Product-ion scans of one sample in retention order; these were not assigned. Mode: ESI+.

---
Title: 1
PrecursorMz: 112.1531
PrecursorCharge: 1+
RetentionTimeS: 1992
peaks:
  85.0691: 100
  83.0480: 10
  71.0551: 20
  58.0011: 6

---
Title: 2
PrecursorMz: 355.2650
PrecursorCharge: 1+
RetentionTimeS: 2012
peaks:
  156.0641: 9
  155.0771: 100
  128.1360: 11
  127.0831: 93
  109.1020: 16

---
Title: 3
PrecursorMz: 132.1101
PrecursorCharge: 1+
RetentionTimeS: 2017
peaks:
  115.0241: 4
  114.1210: 100
  88.9820: 3
  88.0381: 42
  86.0251: 4
  70.0500: 26

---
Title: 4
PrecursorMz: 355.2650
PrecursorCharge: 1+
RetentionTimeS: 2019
peaks:
  156.0551: 6
  155.0271: 100
  128.0920: 6
  127.1101: 82
  109.0970: 7

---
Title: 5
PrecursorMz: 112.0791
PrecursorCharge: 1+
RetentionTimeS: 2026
peaks:
  85.0661: 100
  83.0851: 10
  71.0311: 20
  57.9521: 7

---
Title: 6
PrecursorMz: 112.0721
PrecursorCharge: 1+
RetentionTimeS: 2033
peaks:
  85.0121: 100
  83.1051: 10
  71.0401: 18
  58.0110: 4

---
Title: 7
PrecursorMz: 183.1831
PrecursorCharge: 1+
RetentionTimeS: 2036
peaks:
  156.1571: 11
  155.1461: 100
  139.1181: 10
  138.1651: 94
  127.1251: 14
  70.0631: 6

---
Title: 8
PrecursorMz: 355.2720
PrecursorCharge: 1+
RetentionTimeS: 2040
peaks:
  155.9061: 10
  155.0701: 100
  137.0781: 9
  127.1041: 78
  109.1410: 8

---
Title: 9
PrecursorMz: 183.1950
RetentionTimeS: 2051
peaks:
  156.1880: 7
  155.1861: 100
  139.1111: 6
  138.1291: 90
  127.0671: 12
  70.0361: 5

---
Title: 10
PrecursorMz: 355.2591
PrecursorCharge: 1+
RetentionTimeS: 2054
peaks:
  156.0620: 5
  155.1921: 100
  137.1540: 11
  128.0151: 3
  127.0701: 76
  109.1411: 8

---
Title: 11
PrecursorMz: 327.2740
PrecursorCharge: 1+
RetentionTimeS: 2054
peaks:
  128.1251: 10
  127.0951: 100
  109.0981: 12

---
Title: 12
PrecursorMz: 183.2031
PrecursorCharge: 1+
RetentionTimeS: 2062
peaks:
  156.1061: 9
  155.1491: 100
  139.1261: 7
  138.1321: 91
  127.0581: 14
  69.9731: 6

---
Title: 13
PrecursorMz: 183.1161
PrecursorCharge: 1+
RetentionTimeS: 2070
peaks:
  156.1561: 4
  155.1481: 100
  139.1251: 5
  138.1701: 97
  127.0751: 14
  70.1031: 6

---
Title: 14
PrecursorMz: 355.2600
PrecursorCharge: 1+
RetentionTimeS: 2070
peaks:
  155.9811: 8
  155.1281: 100
  137.1501: 14
  127.9201: 6
  127.0391: 81
  109.1370: 7

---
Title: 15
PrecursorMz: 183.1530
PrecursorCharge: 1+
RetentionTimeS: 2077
peaks:
  156.0390: 8
  155.1351: 100
  139.0810: 7
  138.1691: 94
  127.1651: 14
  70.0221: 4

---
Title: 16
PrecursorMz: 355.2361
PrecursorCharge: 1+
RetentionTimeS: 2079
peaks:
  155.9101: 7
  155.0361: 100
  137.0991: 12
  127.9831: 3
  127.0911: 81
  109.0520: 9

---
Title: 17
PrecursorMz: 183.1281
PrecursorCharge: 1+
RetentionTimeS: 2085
peaks:
  156.0940: 6
  155.1521: 100
  139.0861: 4
  138.1421: 92
  127.0741: 11
  70.0261: 4

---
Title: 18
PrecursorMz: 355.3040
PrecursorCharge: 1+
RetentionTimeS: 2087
peaks:
  156.1081: 7
  155.1071: 100
  128.1181: 8
  127.1401: 84
  109.0010: 7

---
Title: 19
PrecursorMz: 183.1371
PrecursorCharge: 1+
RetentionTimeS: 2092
peaks:
  156.0351: 8
  155.1291: 100
  139.1330: 4
  138.1571: 94
  127.0941: 13

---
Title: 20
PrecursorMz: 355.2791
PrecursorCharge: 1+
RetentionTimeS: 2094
peaks:
  156.0900: 9
  155.1201: 100
  137.1721: 17
  127.9970: 5
  127.1071: 84
  109.1020: 10

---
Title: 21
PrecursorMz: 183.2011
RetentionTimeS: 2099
peaks:
  156.1371: 9
  155.1601: 100
  138.1511: 94
  127.1111: 14
  70.0180: 5

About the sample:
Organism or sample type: Trichophyton erinacei
Acquired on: Orbitrap Fusion
Study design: Culture broth extracts of the dermatophyte Trichophyton erinacei type strain were profiled by LC-MS and molecular networking to detect beta-lactam antibiotics. A pure penicillin G standard was run for comparison.
Sample: material: culture broth extract; medium: Sabouraud dextrose broth; strain: IMI 101051; extract: HP-20 resin, acetone eluate
Study: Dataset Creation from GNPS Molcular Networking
